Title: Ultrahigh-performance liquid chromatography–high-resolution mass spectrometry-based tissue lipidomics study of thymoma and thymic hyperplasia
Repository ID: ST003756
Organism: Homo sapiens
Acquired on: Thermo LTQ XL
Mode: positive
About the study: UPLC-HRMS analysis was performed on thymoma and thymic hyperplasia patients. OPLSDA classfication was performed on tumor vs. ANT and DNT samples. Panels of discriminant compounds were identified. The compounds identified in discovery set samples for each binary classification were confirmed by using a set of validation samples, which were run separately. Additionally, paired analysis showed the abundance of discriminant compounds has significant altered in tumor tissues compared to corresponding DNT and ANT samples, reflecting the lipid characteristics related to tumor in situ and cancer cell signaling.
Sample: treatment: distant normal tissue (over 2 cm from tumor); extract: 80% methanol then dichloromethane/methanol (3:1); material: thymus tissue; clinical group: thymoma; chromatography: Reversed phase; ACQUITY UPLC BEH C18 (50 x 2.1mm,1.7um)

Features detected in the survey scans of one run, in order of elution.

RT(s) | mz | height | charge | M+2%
873 | 902.696 | 2.0e4 | 1 | -
873 | 855.737 | 1.1e4 | 1 | -
873 | 964.813 | 6.7e3 | - | -
873 | 626.569 | 5.8e3 | - | -
873 | 832.660 | 5.3e3 | - | -
873 | 815.717 | 4.4e3 | - | -
874 | 800.614 | 3.4e4 | 1 | 9
874 | 956.788 | 1.7e4 | - | -
874 | 384.934 | 5.9e3 | - | -
875 | 962.798 | 9.0e3 | - | -
875 | 777.777 | 8.1e3 | 1 | -
876 | 429.404 | 6.9e4 | - | -
876 | 734.627 | 5.9e4 | 1 | 7
876 | 952.815 | 2.5e4 | 1 | 19
876 | 706.596 | 2.0e4 | 1 | -
876 | 824.612 | 1.8e4 | 1 | -
876 | 1000.814 | 1.3e4 | 1 | -
876 | 973.786 | 9.7e3 | - | -
876 | 661.641 | 9.7e3 | - | -
876 | 806.684 | 7.1e3 | 1 | -
876 | 947.770 | 5.8e3 | - | -
876 | 996.783 | 5.1e3 | 1 | -
876 | 965.817 | 4.9e3 | - | -
876 | 1122.782 | 4.1e3 | 1 | -
876 | 778.654 | 3.7e3 | - | -
877 | 784.665 | 7.0e4 | 1 | 10
877 | 924.783 | 2.1e4 | 1 | -
877 | 522.595 | 1.9e4 | 1 | -
877 | 975.801 | 1.4e4 | - | -
877 | 760.642 | 1.3e4 | 1 | -
877 | 990.829 | 1.2e4 | 1 | 28
877 | 530.527 | 5.1e3 | - | -
877 | 940.780 | 3.8e3 | 1 | -
878 | 845.698 | 9.9e3 | - | -
878 | 954.772 | 8.7e3 | 1 | -
878 | 876.680 | 8.3e3 | 1 | -
878 | 885.660 | 5.9e3 | - | -
878 | 312.016 | 4.9e3 | - | -
878 | 592.601 | 4.5e3 | - | -
879 | 908.767 | 4.1e4 | 1 | 16
879 | 572.486 | 1.5e4 | - | -
879 | 972.783 | 1.2e4 | - | -
879 | 949.786 | 1.0e4 | - | -
879 | 718.595 | 9.0e3 | - | -
879 | 768.669 | 7.8e3 | 1 | -
879 | 1046.781 | 6.9e3 | 1 | -
879 | 894.693 | 6.4e3 | - | -
879 | 740.637 | 6.4e3 | 1 | -
879 | 880.735 | 5.6e3 | 1 | -
879 | 1018.749 | 5.6e3 | 1 | -
879 | 1073.800 | 4.9e3 | - | -
879 | 754.653 | 4.6e3 | - | -
879 | 837.679 | 4.4e3 | - | -
879 | 963.800 | 4.3e3 | - | -
879 | 988.811 | 4.2e3 | - | -
880 | 118.086 | 8.3e4 | - | -
880 | 950.799 | 3.3e4 | - | -
880 | 660.638 | 2.5e4 | - | -
880 | 794.685 | 2.4e4 | 1 | 12
880 | 974.798 | 1.6e4 | - | -
880 | 872.633 | 1.4e4 | 1 | -
880 | 766.653 | 1.2e4 | 1 | -
880 | 922.767 | 9.0e3 | - | -
880 | 609.627 | 8.4e3 | 1 | -
880 | 635.642 | 6.2e3 | - | -
880 | 826.629 | 5.4e3 | - | -
880 | 794.733 | 3.9e3 | - | -
880 | 429.175 | 3.8e3 | - | -
881 | 238.094 | 1.0e4 | - | -
881 | 460.267 | 6.6e3 | - | -
881 | 670.596 | 4.8e3 | - | -
881 | 104.114 | 4.2e3 | - | -
882 | 860.269 | 2.3e4 | 1 | 50
882 | 139.122 | 1.8e4 | - | -
882 | 948.783 | 1.5e4 | - | -
882 | 532.543 | 8.8e3 | 1 | -
882 | 926.799 | 4.3e3 | - | -
882 | 830.706 | 3.9e3 | - | -
882 | 841.713 | 3.8e3 | - | -
883 | 978.830 | 2.4e4 | 1 | 20
883 | 951.802 | 2.1e4 | - | -
883 | 820.699 | 1.4e4 | 1 | -
883 | 196.812 | 9.5e3 | - | -
883 | 662.642 | 5.9e3 | - | -
884 | 792.668 | 7.5e3 | 1 | -
884 | 640.621 | 4.4e3 | - | -
885 | 976.814 | 2.3e4 | 1 | -
885 | 1044.764 | 8.7e3 | 1 | -
885 | 1072.796 | 7.5e3 | - | -
885 | 1070.780 | 4.0e3 | - | -
886 | 846.619 | 6.5e4 | 1 | 12
886 | 871.644 | 2.0e4 | 1 | -
886 | 608.595 | 1.7e4 | 1 | -
886 | 1002.829 | 1.0e4 | 1 | -
886 | 134.986 | 1.0e4 | - | -
886 | 653.653 | 3.7e3 | - | -
887 | 680.478 | 2.6e4 | - | -
887 | 833.707 | 1.6e4 | 1 | -
887 | 823.663 | 1.2e4 | 1 | -
887 | 938.777 | 1.1e4 | 1 | -
887 | 802.714 | 9.6e3 | - | -
887 | 673.537 | 5.8e3 | - | -
887 | 612.590 | 3.9e3 | - | -
887 | 1028.846 | 3.9e3 | 1 | -
888 | 274.274 | 2.4e4 | - | -
888 | 620.632 | 2.2e4 | 1 | -
888 | 598.575 | 2.1e4 | - | -
888 | 904.712 | 1.5e4 | 1 | 25
888 | 550.626 | 1.4e4 | 1 | -
888 | 803.666 | 9.0e3 | - | -
888 | 1025.820 | 7.0e3 | 1 | -
889 | 634.612 | 8.2e4 | 1 | -
889 | 679.669 | 2.3e4 | 1 | -
889 | 776.650 | 1.3e4 | 1 | -
889 | 829.684 | 1.1e4 | 1 | 67
889 | 643.632 | 8.4e3 | - | -
889 | 102.128 | 5.8e3 | - | -
889 | 696.611 | 5.4e3 | 1 | -
890 | 614.570 | 7.2e4 | 1 | 5
890 | 852.682 | 5.2e4 | 1 | -
890 | 722.627 | 9.3e3 | 1 | -
890 | 619.525 | 8.3e3 | 1 | -
890 | 518.454 | 5.3e3 | - | -
890 | 667.507 | 4.9e3 | - | -
891 | 802.664 | 1.2e4 | - | -
891 | 694.632 | 1.2e4 | 1 | -
891 | 880.757 | 6.0e3 | 1 | -
891 | 694.595 | 4.1e3 | - | -
892 | 708.510 | 7.6e4 | 1 | 9
892 | 666.601 | 2.1e4 | 1 | -
892 | 597.599 | 9.4e3 | - | -
892 | 878.741 | 7.5e3 | 1 | -
892 | 600.517 | 7.4e3 | - | -
892 | 719.598 | 4.9e3 | - | -
892 | 663.452 | 4.8e3 | - | -
892 | 876.726 | 4.7e3 | 1 | -
892 | 644.635 | 4.3e3 | - | -
894 | 854.698 | 5.0e4 | 1 | 16
894 | 636.627 | 7.6e3 | 1 | -
894 | 645.540 | 6.1e3 | - | -
894 | 846.715 | 4.2e3 | 1 | -
895 | 130.158 | 1.6e4 | - | -
895 | 221.060 | 1.4e4 | - | -
895 | 681.481 | 1.2e4 | - | -
895 | 726.622 | 3.9e3 | - | -
896 | 677.690 | 5.1e4 | 1 | -
896 | 250.956 | 4.8e4 | - | -
896 | 1136.800 | 3.1e4 | 1 | 26
896 | 732.612 | 8.1e3 | 1 | -
896 | 736.540 | 5.6e3 | - | -
896 | 789.670 | 4.9e3 | - | -
896 | 580.600 | 4.9e3 | - | -
896 | 256.175 | 4.7e3 | - | -
896 | 788.614 | 4.5e3 | 1 | -
897 | 828.681 | 1.7e4 | - | -
897 | 798.680 | 1.7e4 | 1 | -
897 | 860.730 | 9.6e3 | 1 | -
897 | 993.848 | 8.6e3 | 1 | -
897 | 1153.826 | 7.6e3 | 1 | -
898 | 904.757 | 2.7e4 | 1 | -
898 | 318.942 | 3.8e3 | - | -
899 | 932.789 | 6.8e4 | 1 | -
899 | 930.773 | 5.8e4 | 1 | -
899 | 958.804 | 5.4e4 | 1 | -
899 | 964.813 | 8.5e3 | 1 | -
899 | 679.706 | 4.5e3 | - | -
900 | 684.612 | 8.3e4 | 1 | 7
900 | 656.581 | 4.0e4 | 1 | 9
900 | 956.788 | 2.4e4 | 1 | -
900 | 928.757 | 1.2e4 | 1 | -
900 | 568.564 | 9.0e3 | - | -
900 | 880.712 | 8.1e3 | 1 | -
900 | 716.637 | 8.1e3 | 1 | -
900 | 744.668 | 6.9e3 | - | -
900 | 966.831 | 6.3e3 | 1 | -
900 | 745.672 | 5.4e3 | - | -
901 | 844.675 | 2.0e4 | 1 | 20
901 | 870.691 | 1.5e4 | 1 | -
901 | 803.698 | 1.3e4 | 1 | -
901 | 992.844 | 1.1e4 | - | -
901 | 1048.795 | 5.8e3 | 1 | -
901 | 776.267 | 5.7e3 | - | -
901 | 920.706 | 4.9e3 | - | -
901 | 916.780 | 4.0e3 | - | -
902 | 902.740 | 1.5e4 | 1 | -
902 | 818.660 | 6.9e3 | 1 | -
902 | 1020.765 | 4.9e3 | 1 | -
902 | 1074.812 | 3.7e3 | - | -
903 | 774.270 | 3.5e4 | - | -
903 | 815.649 | 1.6e4 | - | -
903 | 630.616 | 1.5e4 | 1 | -
903 | 894.690 | 1.4e4 | 1 | -
903 | 815.822 | 6.3e3 | 1 | -
903 | 896.708 | 5.1e3 | - | -
904 | 885.661 | 7.2e4 | 1 | -
904 | 974.746 | 2.2e4 | 1 | 22
904 | 953.647 | 1.1e4 | 1 | -
904 | 273.493 | 7.6e3 | - | -
904 | 800.303 | 6.0e3 | 1 | -
904 | 674.643 | 4.7e3 | - | -
